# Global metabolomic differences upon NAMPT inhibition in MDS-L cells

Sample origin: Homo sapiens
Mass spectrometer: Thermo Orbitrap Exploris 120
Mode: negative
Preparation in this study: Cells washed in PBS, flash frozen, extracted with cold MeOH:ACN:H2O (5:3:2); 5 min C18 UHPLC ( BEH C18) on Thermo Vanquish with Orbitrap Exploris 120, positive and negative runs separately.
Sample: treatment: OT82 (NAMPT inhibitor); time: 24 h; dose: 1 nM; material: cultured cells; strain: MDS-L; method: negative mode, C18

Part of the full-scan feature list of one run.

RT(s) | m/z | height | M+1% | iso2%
118 | 417.249 | 3.6e4 | - | -
118 | 485.279 | 2.9e5 | - | -
118 | 211.095 | 2.9e5 | - | -
118 | 295.086 | 1.2e5 | - | -
118 | 191.108 | 7.0e4 | - | -
118 | 208.105 | 6.9e4 | - | -
118 | 162.104 | 5.9e4 | - | -
118 | 457.208 | 5.7e4 | - | -
118 | 373.223 | 5.6e4 | - | -
118 | 223.134 | 4.5e4 | - | -
119 | 415.197 | 1.4e5 | - | -
119 | 529.305 | 1.3e5 | - | -
119 | 415.234 | 1.0e5 | - | -
119 | 355.176 | 9.3e4 | - | -
119 | 281.139 | 8.1e4 | - | -
119 | 273.171 | 6.0e4 | - | -
119 | 473.403 | 1.6e5 | - | -
119 | 573.330 | 1.3e5 | - | -
119 | 412.299 | 9.9e4 | - | -
119 | 368.219 | 9.9e4 | - | -
119 | 311.150 | 9.5e4 | - | -
119 | 463.291 | 7.5e4 | - | -
119 | 177.077 | 7.4e4 | - | -
119 | 509.288 | 7.4e4 | - | -
119 | 369.192 | 6.8e4 | - | -
119 | 150.064 | 6.7e4 | - | -
119 | 219.088 | 5.6e4 | - | -
119 | 449.276 | 5.4e4 | - | -
119 | 371.084 | 5.3e4 | - | -
119 | 195.103 | 5.2e4 | - | -
119 | 475.175 | 5.1e4 | - | -
119 | 197.082 | 4.8e4 | - | -
119 | 407.187 | 2.8e5 | 26 | -
119 | 653.301 | 1.4e5 | - | -
119 | 319.231 | 9.9e4 | - | -
119 | 399.155 | 7.6e4 | - | -
119 | 329.153 | 7.0e4 | - | -
119 | 303.200 | 6.9e4 | - | -
119 | 447.224 | 6.6e4 | - | -
119 | 411.203 | 5.2e4 | - | -
120 | 599.320 | 3.3e5 | 32 | -
120 | 366.222 | 2.9e5 | - | -
120 | 422.328 | 2.4e5 | - | -
120 | 411.242 | 1.8e5 | - | -
120 | 437.347 | 1.6e5 | - | -
120 | 497.129 | 1.1e5 | - | -
120 | 308.198 | 8.5e4 | - | -
120 | 236.105 | 8.2e4 | - | -
120 | 427.197 | 7.1e4 | - | -
120 | 197.118 | 6.6e4 | - | -
120 | 413.218 | 6.4e4 | - | -
120 | 409.236 | 5.7e4 | - | -
120 | 221.155 | 5.6e4 | - | -
120 | 471.224 | 5.1e4 | - | -
120 | 445.208 | 5.0e4 | - | -
120 | 199.098 | 4.1e4 | - | -
120 | 397.158 | 1.1e5 | - | -
120 | 291.160 | 1.1e5 | - | -
120 | 390.141 | 5.2e4 | - | -
120 | 171.066 | 5.1e4 | - | -
120 | 424.177 | 3.9e4 | - | -
120 | 669.297 | 2.0e5 | - | -
120 | 136.863 | 1.5e5 | - | -
120 | 103.957 | 1.2e5 | - | -
120 | 580.362 | 9.5e4 | - | -
120 | 343.212 | 8.9e4 | - | -
120 | 457.245 | 8.7e4 | - | -
120 | 483.261 | 6.7e4 | - | -
120 | 814.559 | 6.2e4 | - | -
120 | 227.794 | 8.3e4 | - | -
120 | 444.197 | 5.7e4 | - | -
120 | 117.056 | 4.7e4 | - | -
120 | 100.934 | 4.3e4 | - | -
121 | 481.295 | 1.8e5 | - | -
121 | 315.064 | 1.2e5 | - | -
121 | 169.834 | 8.9e4 | - | -
121 | 387.239 | 7.7e4 | - | -
121 | 435.252 | 6.6e4 | - | -
121 | 353.160 | 4.9e4 | - | -
121 | 201.113 | 4.2e4 | - | -
121 | 463.265 | 3.0e5 | 57 | -
121 | 225.796 | 2.3e5 | - | -
121 | 353.215 | 2.0e5 | - | -
121 | 152.035 | 1.5e5 | - | -
121 | 524.299 | 1.2e5 | - | -
121 | 193.062 | 7.5e4 | - | -
121 | 854.591 | 6.1e4 | - | -
121 | 435.224 | 6.1e4 | - | -
121 | 425.258 | 3.5e5 | 17 | -
121 | 175.076 | 1.0e5 | - | -
121 | 251.060 | 7.6e4 | - | -
121 | 528.310 | 6.9e4 | - | -
121 | 782.497 | 6.4e4 | - | -
121 | 236.879 | 6.1e4 | - | -
121 | 158.127 | 5.2e4 | - | -
121 | 295.155 | 5.1e4 | - | -
121 | 163.076 | 3.8e5 | 13 | -
121 | 212.835 | 2.4e5 | - | -
121 | 351.221 | 2.0e5 | - | -
121 | 444.142 | 1.3e5 | - | -
